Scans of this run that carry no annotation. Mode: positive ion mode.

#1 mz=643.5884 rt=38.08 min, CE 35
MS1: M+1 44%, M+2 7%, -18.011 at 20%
| m/z | rel. int. |
|---|---|
| 625.0532 | 100 |
| 626.8192 | 93 |
| 581.3969 | 75 |
| 612.4578 | 68 |
| 561.2041 | 59 |
| 446.0536 | 59 |
| 592.2079 | 46 |
| 473.2219 | 39 |
| 608.0522 | 36 |
| 223.2129 | 36 |
| 597.5948 | 35 |
| 444.7429 | 34 |
| 239.9762 | 34 |
| 576.3582 | 32 |
| 566.0990 | 30 |
| 467.6611 | 30 |
| 546.3550 | 29 |
| 497.1948 | 28 |
| 356.3719 | 27 |
| 625.7951 | 26 |
| 283.1053 | 25 |
| 605.3940 | 25 |

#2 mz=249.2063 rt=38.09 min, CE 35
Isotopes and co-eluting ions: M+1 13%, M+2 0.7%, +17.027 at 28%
| m/z | rel. int. |
|---|---|
| 173.1477 | 100 |
| 115.0733 | 36 |
| 231.0449 | 15 |
| 175.0735 | 7 |
| 101.0252 | 6 |
| 190.9840 | 5 |

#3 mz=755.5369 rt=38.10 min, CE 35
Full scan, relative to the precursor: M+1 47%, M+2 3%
| m/z | rel. int. |
|---|---|
| 714.1484 | 100 |
| 695.8683 | 51 |
| 461.2935 | 13 |
| 736.6115 | 12 |
| 709.4148 | 12 |
| 745.9566 | 11 |
| 484.0388 | 10 |
| 731.5118 | 10 |
| 732.6364 | 10 |
| 295.1711 | 10 |
| 444.0020 | 8 |
| 643.3917 | 7 |
| 453.5075 | 7 |
| 679.0211 | 6 |
| 727.5831 | 6 |
| 649.4637 | 6 |
| 740.5502 | 6 |
| 681.2305 | 5 |
| 585.2260 | 5 |
| 738.5079 | 5 |
| 661.3108 | 4 |

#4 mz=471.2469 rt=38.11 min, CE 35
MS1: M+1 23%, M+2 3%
| m/z | rel. int. |
|---|---|
| 430.0605 | 100 |
| 217.9639 | 91 |
| 447.5349 | 24 |
| 429.4286 | 21 |
| 176.9892 | 14 |
| 384.0644 | 9 |
| 427.9953 | 7 |
| 446.4879 | 6 |
| 216.0726 | 6 |
| 431.0090 | 5 |

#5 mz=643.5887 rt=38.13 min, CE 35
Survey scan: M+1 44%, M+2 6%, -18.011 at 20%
| m/z | rel. int. |
|---|---|
| 625.5840 | 100 |
| 531.2813 | 67 |
| 371.1324 | 62 |
| 372.2524 | 46 |
| 593.5133 | 41 |
| 545.3088 | 35 |
| 613.1594 | 34 |
| 619.6752 | 33 |
| 607.5728 | 31 |
| 513.3691 | 27 |
| 569.3120 | 27 |
| 353.4260 | 26 |
| 529.5386 | 26 |
| 544.2940 | 25 |
| 632.4760 | 24 |
| 598.8922 | 23 |
| 602.1459 | 17 |
| 617.4581 | 17 |
| 446.0223 | 16 |
| 622.4225 | 16 |
| 290.0547 | 15 |
| 483.4061 | 14 |

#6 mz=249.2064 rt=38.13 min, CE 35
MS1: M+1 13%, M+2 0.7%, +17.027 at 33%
| m/z | rel. int. |
|---|---|
| 173.0831 | 100 |
| 115.0118 | 23 |
| 117.0757 | 10 |
| 231.1119 | 9 |
| 175.1021 | 5 |
| 101.0767 | 4 |
| 191.1727 | 4 |

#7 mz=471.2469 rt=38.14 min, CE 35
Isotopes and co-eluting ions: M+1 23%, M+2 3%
| m/z | rel. int. |
|---|---|
| 431.0862 | 100 |
| 430.0504 | 57 |
| 217.9667 | 47 |
| 218.9680 | 27 |
| 448.4620 | 23 |
| 447.5122 | 15 |
| 176.9637 | 9 |
| 446.6618 | 7 |
| 243.1087 | 6 |
| 385.1313 | 5 |
| 228.9939 | 5 |
| 194.9987 | 4 |

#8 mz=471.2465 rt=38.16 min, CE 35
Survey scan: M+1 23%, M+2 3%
| m/z | rel. int. |
|---|---|
| 429.9423 | 100 |
| 217.9615 | 76 |
| 177.0658 | 12 |
| 384.0831 | 8 |
| 428.0796 | 5 |

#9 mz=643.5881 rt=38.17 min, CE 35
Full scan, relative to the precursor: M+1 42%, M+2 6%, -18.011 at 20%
| m/z | rel. int. |
|---|---|
| 624.8749 | 100 |
| 597.9607 | 61 |
| 389.8116 | 54 |
| 499.3195 | 51 |
| 607.1016 | 50 |
| 405.3101 | 47 |
| 357.1049 | 43 |
| 613.6917 | 42 |
| 626.4344 | 41 |
| 282.1778 | 39 |
| 541.3362 | 34 |
| 281.0875 | 32 |
| 271.2267 | 29 |
| 356.1917 | 29 |
| 552.3291 | 26 |
| 364.3837 | 26 |
| 625.5541 | 26 |
| 252.0757 | 25 |
| 350.0229 | 23 |
| 427.2983 | 22 |
| 621.2333 | 21 |
| 425.3535 | 20 |

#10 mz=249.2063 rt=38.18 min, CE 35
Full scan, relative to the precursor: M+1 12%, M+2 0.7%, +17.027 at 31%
| m/z | rel. int. |
|---|---|
| 173.1080 | 100 |
| 115.0281 | 31 |
| 231.1658 | 17 |
| 174.9174 | 11 |
| 117.0610 | 10 |
| 114.1243 | 6 |
| 191.0789 | 6 |

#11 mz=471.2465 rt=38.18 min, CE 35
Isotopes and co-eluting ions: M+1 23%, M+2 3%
| m/z | rel. int. |
|---|---|
| 430.9731 | 100 |
| 217.9451 | 37 |
| 430.0815 | 27 |
| 219.0330 | 22 |
| 448.4968 | 12 |
| 447.8156 | 9 |
| 446.9809 | 7 |
| 176.8990 | 6 |
| 229.0430 | 5 |
| 449.1192 | 5 |
| 178.0652 | 5 |

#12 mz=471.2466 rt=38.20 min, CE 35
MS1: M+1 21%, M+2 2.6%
| m/z | rel. int. |
|---|---|
| 429.9243 | 100 |
| 217.9757 | 79 |
| 447.3058 | 27 |
| 177.0414 | 13 |
| 384.0943 | 8 |
| 427.9517 | 5 |
| 216.0073 | 4 |
| 430.9565 | 4 |

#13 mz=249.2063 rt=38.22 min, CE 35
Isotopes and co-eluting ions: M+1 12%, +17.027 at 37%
| m/z | rel. int. |
|---|---|
| 173.0959 | 100 |
| 115.0619 | 33 |
| 231.1596 | 16 |
| 174.9524 | 13 |
| 117.0810 | 12 |
| 189.1031 | 6 |
| 101.0902 | 6 |

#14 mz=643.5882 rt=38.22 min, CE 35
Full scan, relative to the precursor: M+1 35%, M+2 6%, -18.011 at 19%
| m/z | rel. int. |
|---|---|
| 625.1380 | 100 |
| 608.6230 | 24 |
| 531.2604 | 23 |
| 545.6493 | 18 |
| 214.9441 | 15 |
| 626.7471 | 14 |
| 566.2359 | 14 |
| 614.1793 | 13 |
| 625.9457 | 11 |
| 601.5469 | 11 |
| 277.0046 | 10 |
| 569.3218 | 10 |
| 571.0500 | 9 |
| 307.1780 | 9 |
| 461.5320 | 9 |
| 607.1822 | 9 |
| 528.9105 | 9 |
| 484.0967 | 7 |
| 597.1805 | 7 |
| 389.2736 | 7 |
| 497.2015 | 7 |
| 575.0452 | 7 |

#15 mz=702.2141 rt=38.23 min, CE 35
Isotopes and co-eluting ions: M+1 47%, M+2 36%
| m/z | rel. int. |
|---|---|
| 429.0611 | 100 |
| 370.9691 | 66 |
| 666.3760 | 55 |
| 444.9597 | 52 |
| 589.3791 | 32 |
| 341.1299 | 31 |
| 355.0968 | 31 |
| 296.8580 | 25 |
| 267.0874 | 21 |
| 667.0246 | 16 |
| 683.9645 | 13 |
| 358.7052 | 13 |
| 281.0946 | 12 |
| 682.9511 | 10 |
| 603.3133 | 10 |
| 518.7236 | 8 |
| 665.3316 | 7 |
| 249.1699 | 7 |
| 650.3653 | 7 |
| 207.0495 | 6 |
| 251.1662 | 6 |
| 502.8096 | 6 |

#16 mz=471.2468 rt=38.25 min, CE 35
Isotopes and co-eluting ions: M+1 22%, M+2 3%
| m/z | rel. int. |
|---|---|
| 430.0459 | 100 |
| 217.9223 | 100 |
| 447.4059 | 29 |
| 429.4311 | 24 |
| 176.9637 | 16 |
| 384.0827 | 8 |
| 431.0347 | 6 |
| 428.1497 | 5 |
| 216.0326 | 5 |

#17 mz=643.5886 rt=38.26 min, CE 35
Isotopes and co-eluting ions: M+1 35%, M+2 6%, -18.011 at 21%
| m/z | rel. int. |
|---|---|
| 625.3749 | 100 |
| 323.0179 | 72 |
| 615.3577 | 69 |
| 626.5820 | 58 |
| 372.4141 | 54 |
| 371.3719 | 51 |
| 612.0001 | 47 |
| 636.0331 | 41 |
| 584.5573 | 40 |
| 597.0501 | 37 |
| 594.3810 | 33 |
| 355.1935 | 32 |
| 234.0363 | 32 |
| 427.2457 | 28 |
| 531.5515 | 26 |
| 324.9124 | 25 |
| 608.3378 | 23 |
| 513.3785 | 23 |
| 313.2982 | 21 |
| 527.3102 | 21 |
| 457.8732 | 19 |
| 481.4518 | 18 |

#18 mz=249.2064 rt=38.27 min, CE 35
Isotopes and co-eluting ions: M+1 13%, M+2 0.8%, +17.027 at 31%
| m/z | rel. int. |
|---|---|
| 173.1667 | 100 |
| 115.1340 | 27 |
| 231.0639 | 15 |
| 116.9883 | 14 |
| 175.1015 | 12 |
| 191.2175 | 4 |

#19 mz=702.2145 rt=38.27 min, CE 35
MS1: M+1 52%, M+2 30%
| m/z | rel. int. |
|---|---|
| 429.0388 | 100 |
| 666.3782 | 81 |
| 444.9279 | 59 |
| 355.1197 | 57 |
| 371.0160 | 54 |
| 588.9992 | 33 |
| 684.4705 | 32 |
| 341.1205 | 29 |
| 267.0699 | 26 |
| 650.5665 | 21 |
| 223.1859 | 21 |
| 281.1778 | 21 |
| 683.2467 | 18 |
| 206.9696 | 17 |
| 431.2334 | 14 |
| 296.8487 | 13 |
| 443.8008 | 12 |
| 449.3630 | 10 |
| 692.5475 | 10 |
| 265.1980 | 9 |
| 352.3549 | 8 |
| 621.8569 | 7 |

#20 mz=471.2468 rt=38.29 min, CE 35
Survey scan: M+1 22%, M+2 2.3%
| m/z | rel. int. |
|---|---|
| 429.9481 | 100 |
| 217.9611 | 78 |
| 177.0177 | 13 |
| 447.7852 | 11 |
| 447.1452 | 11 |
| 384.1012 | 7 |
| 431.0625 | 6 |
| 427.9062 | 5 |
| 446.3810 | 4 |

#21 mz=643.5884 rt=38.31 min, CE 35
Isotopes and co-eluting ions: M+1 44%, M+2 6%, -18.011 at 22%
| m/z | rel. int. |
|---|---|
| 626.8115 | 100 |
| 582.9886 | 98 |
| 635.2695 | 96 |
| 625.9829 | 91 |
| 531.4487 | 82 |
| 353.1260 | 70 |
| 627.4228 | 51 |
| 513.2660 | 49 |
| 601.3721 | 47 |
| 625.1250 | 47 |
| 537.4195 | 46 |
| 624.2991 | 44 |
| 610.6767 | 38 |
| 614.0839 | 36 |
| 407.4489 | 33 |
| 619.6967 | 27 |
| 440.1290 | 25 |
| 370.8606 | 23 |
| 578.8867 | 22 |
| 356.0844 | 21 |
| 216.1559 | 19 |
| 530.4643 | 16 |

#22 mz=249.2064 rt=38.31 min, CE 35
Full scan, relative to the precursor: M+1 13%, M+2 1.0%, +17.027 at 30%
| m/z | rel. int. |
|---|---|
| 173.1844 | 100 |
| 115.0129 | 40 |
| 231.2707 | 13 |
| 174.8161 | 11 |
| 100.9130 | 5 |

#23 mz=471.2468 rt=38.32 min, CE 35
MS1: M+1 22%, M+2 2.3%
| m/z | rel. int. |
|---|---|
| 431.0041 | 100 |
| 217.9304 | 50 |
| 430.1277 | 49 |
| 219.0605 | 28 |
| 447.0536 | 12 |
| 447.9291 | 12 |
| 178.0381 | 7 |
| 229.1576 | 6 |
| 176.9796 | 6 |
| 243.0052 | 6 |
| 385.2394 | 5 |
| 445.9474 | 5 |
| 456.8720 | 5 |

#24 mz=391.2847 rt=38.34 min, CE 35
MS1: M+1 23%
| m/z | rel. int. |
|---|---|
| 149.0392 | 100 |
| 167.1021 | 24 |
| 279.1353 | 24 |
| 341.2344 | 11 |

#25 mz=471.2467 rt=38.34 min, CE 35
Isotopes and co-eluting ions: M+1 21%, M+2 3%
| m/z | rel. int. |
|---|---|
| 429.9704 | 100 |
| 217.9556 | 55 |
| 447.5088 | 20 |
| 177.0456 | 12 |
| 384.2863 | 4 |

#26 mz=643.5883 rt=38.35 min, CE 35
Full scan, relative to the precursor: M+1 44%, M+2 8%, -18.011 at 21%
| m/z | rel. int. |
|---|---|
| 625.5854 | 100 |
| 531.6979 | 75 |
| 355.1022 | 44 |
| 624.8732 | 44 |
| 533.4782 | 41 |
| 413.4972 | 40 |
| 615.5416 | 36 |
| 293.3379 | 29 |
| 586.3865 | 28 |
| 362.9222 | 28 |
| 567.1883 | 28 |
| 263.3080 | 26 |
| 383.2964 | 24 |
| 545.3770 | 22 |
| 611.9105 | 21 |
| 530.4623 | 20 |
| 601.6780 | 19 |
| 386.9420 | 18 |
| 517.1498 | 18 |
| 575.1594 | 18 |
| 522.7968 | 17 |
| 370.6537 | 17 |

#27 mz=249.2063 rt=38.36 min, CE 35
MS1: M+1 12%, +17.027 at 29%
| m/z | rel. int. |
|---|---|
| 173.0802 | 100 |
| 230.9304 | 14 |
| 175.1064 | 9 |
| 100.9645 | 6 |

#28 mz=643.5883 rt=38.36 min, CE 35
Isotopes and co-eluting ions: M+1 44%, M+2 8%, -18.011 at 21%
| m/z | rel. int. |
|---|---|
| 621.3619 | 100 |
| 626.3754 | 71 |
| 584.5346 | 68 |
| 540.3931 | 58 |
| 419.4754 | 55 |
| 598.0215 | 54 |
| 311.0681 | 41 |
| 574.5258 | 37 |
| 422.4366 | 37 |
| 309.3648 | 28 |
| 488.3646 | 28 |
| 609.2437 | 27 |
| 538.4720 | 26 |
| 432.2079 | 25 |
| 294.2451 | 23 |
| 353.9986 | 22 |
| 289.2410 | 21 |
| 521.2952 | 21 |
| 225.1363 | 20 |
| 208.0534 | 19 |
| 346.9594 | 19 |
| 502.3091 | 19 |

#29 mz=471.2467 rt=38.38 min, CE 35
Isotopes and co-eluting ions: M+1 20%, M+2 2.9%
| m/z | rel. int. |
|---|---|
| 429.9538 | 100 |
| 217.9379 | 78 |
| 447.2546 | 28 |
| 176.9784 | 13 |
| 430.9514 | 7 |
| 384.1528 | 6 |
| 428.0439 | 5 |

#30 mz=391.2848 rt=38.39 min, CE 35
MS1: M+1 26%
| m/z | rel. int. |
|---|---|
| 149.0814 | 100 |
| 278.8948 | 26 |
| 167.0586 | 22 |
| 341.2151 | 7 |
| 260.0211 | 5 |

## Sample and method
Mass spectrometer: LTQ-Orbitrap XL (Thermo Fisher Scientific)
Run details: a blank or control run
Project: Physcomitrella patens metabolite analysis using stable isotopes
